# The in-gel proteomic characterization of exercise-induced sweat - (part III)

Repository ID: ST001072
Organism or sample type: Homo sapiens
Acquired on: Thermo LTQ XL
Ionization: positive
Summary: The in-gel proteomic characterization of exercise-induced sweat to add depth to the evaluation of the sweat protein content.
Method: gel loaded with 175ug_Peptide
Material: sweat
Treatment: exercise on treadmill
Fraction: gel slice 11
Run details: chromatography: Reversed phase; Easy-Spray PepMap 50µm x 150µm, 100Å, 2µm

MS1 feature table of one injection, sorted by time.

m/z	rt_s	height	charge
360.915	1074	4.5e3	-
464.890	1074	4.1e3	-
537.300	1074	3.8e3	-
586.876	1074	2.6e3	-
509.217	1076	3.9e3	-
430.088	1076	3.2e3	-
517.844	1076	2.8e3	-
884.764	1076	2.1e3	-
578.883	1078	3.7e3	-
498.828	1078	2.9e3	-
667.270	1079	4.8e3	-
452.881	1079	3.7e3	-
520.285	1079	2.8e3	-
556.888	1079	2.6e3	-
725.381	1081	3.7e3	-
801.785	1081	2.2e3	-
627.823	1086	3.1e3	-
402.246	1088	2.6e3	-
695.336	1089	2.7e3	-
674.347	1090	4.5e3	-
591.232	1090	4.3e3	-
673.287	1090	3.7e3	-
665.808	1090	3.4e3	-
748.787	1090	2.8e3	-
517.337	1092	3.5e3	-
519.301	1092	3.2e3	-
431.917	1092	1.7e3	-
625.784	1094	2.7e3	-
682.892	1094	2.4e3	-
591.806	1094	2.1e3	-
487.823	1098	3.2e3	-
801.783	1099	3.3e3	-
674.392	1099	2.0e3	-
695.370	1100	5.8e3	-
627.209	1100	3.6e3	-
547.843	1100	3.3e3	-
571.881	1102	2.0e3	-
539.288	1103	4.3e3	-
478.264	1103	2.5e3	-
506.857	1104	2.3e3	-
442.846	1106	2.3e3	-
577.899	1108	3.1e3	-
366.932	1109	4.3e3	-
408.920	1109	1.8e3	-
470.874	1109	5.4e3	-
690.256	1109	2.1e3	-
586.875	1110	2.5e3	-
374.904	1110	2.2e3	-
569.825	1113	4.0e3	-
393.298	1113	2.3e3	-
412.908	1115	2.2e3	-
381.870	1115	2.1e3	-
603.310	1117	3.2e3	-
557.831	1117	2.3e3	-
677.266	1117	2.1e3	-
587.791	1119	2.7e3	-
695.269	1119	2.6e3	-
544.894	1119	2.1e3	-
432.896	1120	3.0e3	-
566.828	1120	2.6e3	-
654.804	1120	2.2e3	-
682.884	1120	1.7e3	-
580.254	1121	2.7e3	-
606.772	1121	1.8e3	-
438.250	1122	3.6e3	-
745.749	1122	2.9e3	-
570.827	1124	3.5e3	-
832.823	1124	3.0e3	-
451.861	1124	2.7e3	-
556.888	1126	2.7e3	-
1521.806	1126	2.7e3	-
425.959	1126	2.6e3	-
803.245	1126	2.2e3	-
376.887	1127	2.9e3	-
883.392	1130	4.6e3	-
374.854	1130	3.0e3	-
566.828	1130	2.6e3	-
487.824	1130	2.5e3	-
362.853	1130	2.1e3	-
655.283	1134	3.3e3	-
547.843	1134	2.6e3	-
571.250	1134	2.0e3	-
469.827	1134	1.8e3	-
537.301	1137	2.5e3	-
428.919	1137	2.5e3	-
499.262	1140	2.1e3	-
1138.434	1143	5.3e3	1
706.802	1143	3.6e3	-
1067.395	1143	2.9e3	-
749.794	1145	4.9e3	-
614.810	1145	2.1e3	-
509.217	1149	2.9e3	-
385.220	1149	2.7e3	-
557.832	1149	2.3e3	-
419.995	1149	2.1e3	-
801.782	1149	2.0e3	-
703.399	1152	4.2e3	-
796.359	1152	2.5e3	-
361.155	1152	2.4e3	-
376.887	1155	2.6e3	-
468.912	1155	2.3e3	-
373.883	1155	1.7e3	-
442.846	1157	2.2e3	-
750.295	1159	2.8e3	-
462.231	1159	2.5e3	-
464.890	1159	2.5e3	-
496.882	1159	2.4e3	-
371.204	1159	2.1e3	-
761.760	1159	1.7e3	-
765.754	1159	1.4e3	-
517.337	1161	2.8e3	-
432.896	1162	3.0e3	-
416.901	1162	1.9e3	-
884.395	1162	1.9e3	-
639.832	1166	2.8e3	-
469.889	1166	1.6e3	-
416.037	1168	2.3e3	-
476.839	1168	2.1e3	-
520.287	1168	2.0e3	-
430.854	1171	2.6e3	-
696.375	1173	2.6e3	-
882.349	1176	3.1e3	-
521.868	1176	1.5e3	-
576.844	1177	4.6e3	-
705.387	1177	3.1e3	-
1001.429	1177	2.6e3	-
394.905	1177	2.6e3	-
631.801	1177	2.1e3	-
826.804	1177	1.9e3	-
637.778	1179	1.8e3	-
726.365	1181	4.3e3	-
881.849	1181	3.4e3	-
361.026	1181	3.1e3	-
442.847	1181	2.2e3	-
907.360	1183	3.9e3	-
537.300	1186	2.3e3	-
519.301	1186	2.0e3	-
489.056	1186	1.9e3	-
439.867	1188	2.8e3	-
436.891	1189	2.3e3	-
879.417	1189	2.3e3	-
366.140	1189	2.1e3	-
706.802	1190	1.8e3	-
469.827	1190	1.5e3	-
598.868	1192	2.3e3	-
1015.441	1192	2.3e3	-
1088.462	1193	2.8e3	-
569.825	1193	2.5e3	-
1226.519	1193	1.9e3	-
496.846	1198	2.1e3	-
639.832	1199	2.4e3	-
350.877	1199	2.2e3	-
575.259	1200	2.6e3	-
373.900	1202	3.2e3	-
881.848	1202	2.6e3	-
503.108	1204	2.9e3	-
468.911	1204	1.8e3	-
362.853	1204	1.7e3	-
362.204	1210	3.7e3	-
717.352	1210	2.2e3	-
1125.544	1215	3.3e3	-
525.267	1215	2.6e3	-
577.899	1215	2.2e3	-
748.348	1215	1.8e3	-
517.337	1215	1.6e3	-
436.891	1218	2.9e3	-
725.382	1218	2.7e3	-
1340.670	1218	2.1e3	-
416.214	1220	2.5e3	-
1521.903	1224	2.1e3	-
673.286	1224	1.9e3	-
475.004	1224	1.8e3	-
587.854	1224	1.6e3	-
554.281	1233	3.0e3	-
570.828	1233	2.0e3	-
513.314	1234	2.4e3	-
618.830	1234	2.2e3	-
430.854	1234	2.1e3	-
509.875	1237	2.8e3	-
860.460	1237	2.5e3	-
680.821	1238	1.4e3	-
924.393	1241	2.8e3	-
896.871	1241	2.7e3	-
376.887	1241	2.3e3	-
417.034	1241	1.7e3	-
1129.496	1242	2.7e3	2
475.004	1242	2.6e3	-
476.839	1242	2.4e3	-
517.337	1242	1.6e3	-
370.883	1244	3.1e3	-
1112.475	1244	2.4e3	-
350.877	1244	2.0e3	-
682.872	1244	1.7e3	-
917.482	1246	2.2e3	-
468.911	1249	1.8e3	-
489.278	1251	3.4e3	-
870.859	1251	1.8e3	-
731.335	1251	1.8e3	-
628.786	1254	2.2e3	-
381.211	1254	1.7e3	-
452.881	1256	2.0e3	-
439.868	1256	1.6e3	-
1005.469	1261	3.2e3	-
618.322	1261	2.2e3	-
650.257	1261	1.7e3	-
779.300	1263	3.3e3	-
627.793	1263	1.7e3	-
570.828	1263	1.6e3	-
509.875	1264	1.9e3	-
494.849	1265	2.7e3	-
604.219	1265	2.4e3	-
374.854	1265	2.4e3	-
419.995	1265	2.2e3	-
746.380	1265	2.1e3	-
1521.893	1267	2.2e3	-
705.387	1269	2.9e3	-
416.036	1269	2.4e3	-
585.299	1271	1.8e3	-
378.157	1271	1.6e3	-
731.335	1276	2.3e3	-
745.396	1277	2.2e3	-
689.347	1279	2.1e3	-
376.887	1279	1.7e3	-
402.964	1280	2.3e3	-
366.932	1281	1.9e3	-
430.854	1281	1.6e3	-
361.026	1284	4.5e3	-
373.900	1285	2.7e3	-
452.882	1285	2.2e3	-
554.280	1285	1.9e3	-
883.392	1287	2.7e3	-
637.229	1287	2.0e3	-
510.824	1287	1.3e3	-
350.877	1289	2.6e3	-
509.874	1289	1.9e3	-
660.297	1289	2.7e3	-
430.088	1289	2.4e3	-
589.260	1289	2.4e3	-
896.368	1289	2.2e3	-
613.891	1293	1.9e3	-
690.830	1296	2.2e3	-
507.191	1301	4.6e3	-
574.320	1301	4.4e3	-
703.363	1301	4.4e3	-
588.347	1301	4.2e3	-
818.437	1301	4.2e3	-
1006.471	1301	3.5e3	-
518.222	1301	2.9e3	-
705.387	1301	2.1e3	-
358.890	1301	1.6e3	-
1087.506	1310	5.3e3	-
725.382	1310	3.6e3	-
371.102	1310	2.2e3	-
537.202	1333	5.8e3	-
489.056	1333	1.7e3	-
612.813	1333	1.6e3	-
667.240	1337	3.8e3	-
697.251	1337	2.6e3	-
682.882	1337	1.7e3	-
370.883	1339	3.4e3	-
585.299	1339	2.2e3	-
907.036	1346	3.6e3	-
906.702	1347	5.7e3	-
671.340	1347	4.2e3	-
447.185	1347	1.8e3	-
690.333	1348	3.1e3	-
885.360	1350	4.5e3	-
1244.495	1350	2.4e3	-
612.813	1350	1.4e3	-
373.136	1350	1.3e3	-
487.299	1360	5.8e3	-
1007.465	1360	5.1e3	-
374.215	1360	5.0e3	-
878.423	1360	4.5e3	-
845.448	1369	6.9e3	-
1067.548	1369	5.3e3	-
357.177	1369	3.0e3	-
422.156	1369	2.4e3	-
717.388	1369	1.9e3	-
1055.500	1378	3.5e3	-
1019.481	1378	3.3e3	-
688.290	1378	3.0e3	-
999.447	1387	5.7e3	-
649.790	1387	3.2e3	-
391.194	1387	2.1e3	-
350.877	1387	1.6e3	-
465.206	1396	6.1e3	-
878.460	1396	2.5e3	-
430.088	1396	2.3e3	-
459.007	1396	2.3e3	-
601.367	1396	2.1e3	-
682.866	1396	1.5e3	-
794.422	1405	4.1e3	-
627.808	1405	4.1e3	2
359.143	1414	5.8e3	-
445.037	1414	4.2e3	-
595.244	1414	4.1e3	-
674.392	1424	3.7e3	-
371.102	1424	2.6e3	-
421.059	1424	2.6e3	-
755.292	1433	3.6e3	-
785.304	1450	4.5e3	-
489.181	1450	3.4e3	-
417.257	1450	1.7e3	-
419.995	1459	2.3e3	-
725.281	1459	2.0e3	-
924.392	1459	1.9e3	-
1129.631	1468	3.0e3	-
444.045	1468	2.7e3	-
375.235	1468	2.3e3	-
358.889	1468	2.1e3	-
708.361	1478	5.5e3	2
1251.532	1478	4.7e3	1
978.563	1478	4.4e3	-
726.365	1478	4.2e3	-
525.267	1478	3.1e3	-
1393.734	1487	4.6e3	-
588.408	1487	4.5e3	-
735.476	1487	3.7e3	-
519.191	1487	2.2e3	-
405.149	1487	2.1e3	-
876.505	1497	5.5e3	-
1128.628	1497	4.6e3	-
709.852	1506	3.1e3	-
574.320	1506	2.7e3	-
670.839	1515	4.7e3	-
822.442	1515	4.5e3	-
443.741	1515	3.8e3	-
928.419	1515	3.3e3	-
674.383	1515	2.8e3	-
416.215	1515	2.6e3	-
985.493	1515	2.2e3	-
440.732	1524	5.7e3	-
391.195	1524	2.7e3	-
575.315	1524	2.6e3	-
515.283	1524	2.4e3	-
881.447	1524	2.2e3	-
660.794	1524	2.0e3	-
628.378	1533	5.3e3	-
1125.545	1533	4.3e3	-
1006.472	1533	3.4e3	-
654.394	1533	3.3e3	-
719.854	1533	2.5e3	-
984.489	1542	6.8e3	-
845.519	1542	6.2e3	-
806.420	1542	4.3e3	-
918.408	1542	2.5e3	-
866.426	1551	5.9e3	-
1075.100	1551	5.6e3	3
768.289	1551	4.1e3	-
1087.507	1551	4.0e3	-
913.409	1551	3.6e3	-
355.234	1551	3.3e3	-
828.402	1551	2.6e3	-
454.266	1551	2.3e3	-
416.036	1551	2.1e3	-
353.219	1551	2.1e3	-
856.398	1560	3.4e3	-
375.080	1560	2.2e3	-
725.431	1570	6.8e3	-
359.143	1570	5.0e3	-
1108.549	1570	2.9e3	-
360.195	1570	2.4e3	-
391.198	1570	2.1e3	-
588.346	1570	1.8e3	-
1203.471	1579	3.2e3	-
713.307	1584	5.5e3	-
879.386	1593	4.2e3	-
943.383	1593	4.1e3	-
870.505	1593	3.8e3	-
873.355	1593	3.8e3	-
1252.033	1593	2.3e3	-
765.364	1593	2.3e3	-
929.087	1602	4.7e3	-
1071.443	1602	3.9e3	-
673.379	1602	3.0e3	-
1620.803	1611	6.5e3	-
1059.517	1611	4.3e3	-
633.331	1611	4.1e3	-
424.897	1611	3.3e3	-
377.154	1611	2.9e3	-
595.244	1611	2.0e3	-
682.341	1621	6.7e3	-
1137.580	1621	6.3e3	-
553.298	1621	5.0e3	-
1147.515	1621	4.1e3	-
1137.528	1621	3.7e3	-
894.494	1621	3.3e3	-
900.515	1621	3.3e3	-
607.243	1621	1.9e3	-
402.246	1630	5.5e3	-
531.289	1630	4.2e3	-
690.332	1630	2.5e3	-
1203.974	1640	3.3e3	-
368.193	1640	2.5e3	-
431.178	1640	2.0e3	-
499.251	1657	6.3e3	-
1187.258	1657	6.1e3	-
787.340	1657	4.9e3	-
564.242	1657	4.9e3	-
